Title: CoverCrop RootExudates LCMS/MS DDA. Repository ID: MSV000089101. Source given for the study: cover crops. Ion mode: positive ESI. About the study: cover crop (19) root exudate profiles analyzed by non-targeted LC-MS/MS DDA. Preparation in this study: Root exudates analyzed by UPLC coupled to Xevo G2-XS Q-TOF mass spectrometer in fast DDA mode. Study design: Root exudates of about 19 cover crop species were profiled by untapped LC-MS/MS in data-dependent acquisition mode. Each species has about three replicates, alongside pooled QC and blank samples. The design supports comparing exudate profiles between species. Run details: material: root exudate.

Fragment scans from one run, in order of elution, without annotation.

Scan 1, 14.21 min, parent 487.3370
HIGH (50-100%): 470.3952, 381.7148, 259.1195, 173.0564, 147.0587

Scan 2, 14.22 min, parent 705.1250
HIGH (50-100%): 665.4691, 623.9610, 595.3297, 284.2602, 120.0930

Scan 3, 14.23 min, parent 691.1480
HIGH (50-100%): 691.1578 | LOW (0-15%): 662.4009, 593.5925, 539.4247, 538.3822, 523.8495, 470.4468, 386.8818, 346.0202, 295.0994, 262.2572, 225.8791

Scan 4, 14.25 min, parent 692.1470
HIGH (50-100%): 692.1428 | MID (15-50%): 435.0818, 429.0918, 421.2072, 295.1120 | LOW (0-15%): 678.9073

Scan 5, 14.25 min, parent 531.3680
HIGH (50-100%): 396.2215 | MID (15-50%): 485.3120, 265.1429, 252.1266

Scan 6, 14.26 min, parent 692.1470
HIGH (50-100%): 692.1400 | LOW (0-15%): 674.5679, 545.6860, 462.8012, 343.0343, 277.2167

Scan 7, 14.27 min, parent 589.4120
HIGH (50-100%): 589.4177 | LOW (0-15%): 579.7563, 396.1203, 295.0916, 245.1656, 204.1973, 187.1009

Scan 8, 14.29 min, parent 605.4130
HIGH (50-100%): 181.0499, 149.0990 | MID (15-50%): 203.0652

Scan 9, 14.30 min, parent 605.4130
HIGH (50-100%): 605.4196 | LOW (0-15%): 588.5788, 579.3508, 576.8246, 576.3345, 564.1996, 438.2399, 305.1661, 254.1655, 157.1036

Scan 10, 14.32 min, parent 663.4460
HIGH (50-100%): 607.4014, 583.7742, 580.9543, 551.3215 | MID (15-50%): 623.4382, 608.4001, 608.3850, 597.3161, 552.3239, 495.2618, 441.3361, 369.3619, 291.1325, 225.0793

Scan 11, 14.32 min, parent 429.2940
HIGH (50-100%): 331.2993, 328.9710, 311.1688, 304.1607 | MID (15-50%): 147.0629, 142.9824

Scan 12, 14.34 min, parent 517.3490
HIGH (50-100%): 517.3492 | LOW (0-15%): 189.0473

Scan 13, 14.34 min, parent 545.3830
HIGH (50-100%): 500.2830, 389.0831, 385.1621, 89.0595

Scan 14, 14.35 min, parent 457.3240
HIGH (50-100%): 356.1137, 314.2260, 311.0850, 205.0468, 185.0107

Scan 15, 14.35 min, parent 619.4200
HIGH (50-100%): 540.9717, 495.8267, 205.1105, 163.1529 | MID (15-50%): 559.4678, 536.9605, 312.1686, 185.1248

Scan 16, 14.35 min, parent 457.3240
HIGH (50-100%): 448.7810, 440.2672, 436.3557, 434.8875, 399.2686, 398.2520, 275.1108

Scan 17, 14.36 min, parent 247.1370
HIGH (50-100%): 124.0872 | MID (15-50%): 148.0858 | LOW (0-15%): 207.0314, 169.0927, 165.1436, 148.0918, 107.0559, 93.0734, 83.0581

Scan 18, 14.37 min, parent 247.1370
HIGH (50-100%): 124.0902 | MID (15-50%): 148.0887, 124.0848 | LOW (0-15%): 205.1125, 201.0460, 165.1128, 163.0851, 159.0953, 141.0105, 138.1205, 112.1074, 93.0730, 81.0696

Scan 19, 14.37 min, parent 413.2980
HIGH (50-100%): 378.1840, 353.1804, 307.1090, 215.0847, 203.1177 | MID (15-50%): 389.1954, 261.7803, 249.1132, 217.1090, 78.9825

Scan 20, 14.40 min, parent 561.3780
HIGH (50-100%): 439.8029, 302.0576 | MID (15-50%): 460.9465, 436.3387, 389.7210, 260.9673, 151.0986

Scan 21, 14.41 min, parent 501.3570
HIGH (50-100%): 295.1944, 295.1748 | MID (15-50%): 417.2238, 379.7982, 335.0864, 146.9314, 135.0750, 102.0918 | LOW (0-15%): 431.3356, 295.1615, 219.0548

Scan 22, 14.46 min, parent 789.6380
HIGH (50-100%): 789.6265 | LOW (0-15%): 772.2594, 730.7649, 692.1912, 690.5071, 669.5118, 611.4846, 534.3884, 430.2903, 357.1879, 304.9550, 275.0761, 174.1265

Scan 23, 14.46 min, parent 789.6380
HIGH (50-100%): 789.6262 | LOW (0-15%): 748.9854, 745.3607, 744.8195, 706.0090, 665.4727, 509.3465, 360.2932, 341.7949, 293.1631, 127.0742

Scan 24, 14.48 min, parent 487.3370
HIGH (50-100%): 478.1703, 427.3223, 401.2141, 387.9499, 331.9521, 299.1274, 205.1224, 174.0294

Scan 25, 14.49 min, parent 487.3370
HIGH (50-100%): 376.0253 | MID (15-50%): 428.2380, 416.9024, 276.1531, 157.1031, 115.0536

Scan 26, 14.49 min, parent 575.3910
HIGH (50-100%): 575.3826, 534.4691, 423.3027, 195.1209

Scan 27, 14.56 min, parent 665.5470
HIGH (50-100%): 467.3080, 385.6964, 296.1196, 273.1177, 272.1339 | MID (15-50%): 610.3987, 609.2061

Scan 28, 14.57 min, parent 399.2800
HIGH (50-100%): 399.2762, 192.1104 | MID (15-50%): 351.6937, 299.1095, 279.1516, 271.1344, 192.0938, 122.1046

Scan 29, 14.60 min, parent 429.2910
HIGH (50-100%): 299.1628, 201.1949, 191.1029, 178.0992, 155.9863, 129.1429, 107.0850 | MID (15-50%): 261.1265

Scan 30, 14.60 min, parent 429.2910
HIGH (50-100%): 413.0388, 389.2305, 385.2209, 337.1557, 313.1788, 233.1067, 135.1264, 129.0736, 90.9767
